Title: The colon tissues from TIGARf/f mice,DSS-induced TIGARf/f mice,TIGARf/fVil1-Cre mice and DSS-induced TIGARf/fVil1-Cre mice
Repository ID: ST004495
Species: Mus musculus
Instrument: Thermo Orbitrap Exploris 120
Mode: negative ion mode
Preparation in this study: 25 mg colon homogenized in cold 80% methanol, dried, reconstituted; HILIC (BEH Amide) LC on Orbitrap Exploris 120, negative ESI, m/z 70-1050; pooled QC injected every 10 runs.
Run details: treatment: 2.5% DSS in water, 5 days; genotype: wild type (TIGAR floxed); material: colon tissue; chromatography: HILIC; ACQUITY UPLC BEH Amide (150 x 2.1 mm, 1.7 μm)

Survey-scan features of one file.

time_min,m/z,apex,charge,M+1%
0.91,494.9757,2.3e5,-,-
0.91,547.9248,2.2e5,-,-
0.91,468.9163,2.1e5,-,-
0.91,465.0084,2.0e5,-,-
0.91,508.8673,2.0e5,-,-
0.91,551.9178,2.0e5,-,-
0.91,504.8733,1.9e5,-,-
0.91,508.9916,1.8e5,-,-
0.91,477.0272,1.7e5,-,-
0.91,438.1775,1.5e5,-,-
0.91,585.8789,1.5e5,-,-
0.91,571.8622,1.4e5,-,-
0.91,422.9353,7.9e5,-,-
0.91,458.8940,6.9e5,1,24
0.91,410.9169,6.6e5,-,-
0.91,408.9200,6.3e5,-,-
0.91,475.3095,6.2e5,1,37
0.91,444.8781,6.0e5,-,-
0.91,456.8970,5.7e5,-,-
0.91,442.8809,5.5e5,-,-
0.91,482.9570,5.2e5,-,-
0.91,484.9540,4.7e5,-,-
0.91,468.9409,4.2e5,-,-
0.91,535.9059,3.9e5,-,-
0.91,233.1035,3.9e5,-,-
0.91,412.9142,3.8e5,-,-
0.91,446.8755,3.7e5,-,-
0.91,467.1280,3.4e5,-,-
0.91,485.9312,3.3e5,-,-
0.91,406.9233,3.2e5,-,-
0.91,537.9026,2.9e5,-,-
0.91,516.9179,2.9e5,-,-
0.91,499.9472,2.9e5,-,-
0.91,533.9086,2.8e5,-,-
0.91,501.9444,2.7e5,-,-
0.91,492.8548,2.7e5,-,-
0.91,360.9431,2.6e5,-,-
0.91,487.9287,2.6e5,-,-
0.91,436.9769,2.5e5,-,-
0.91,358.9457,2.5e5,-,-
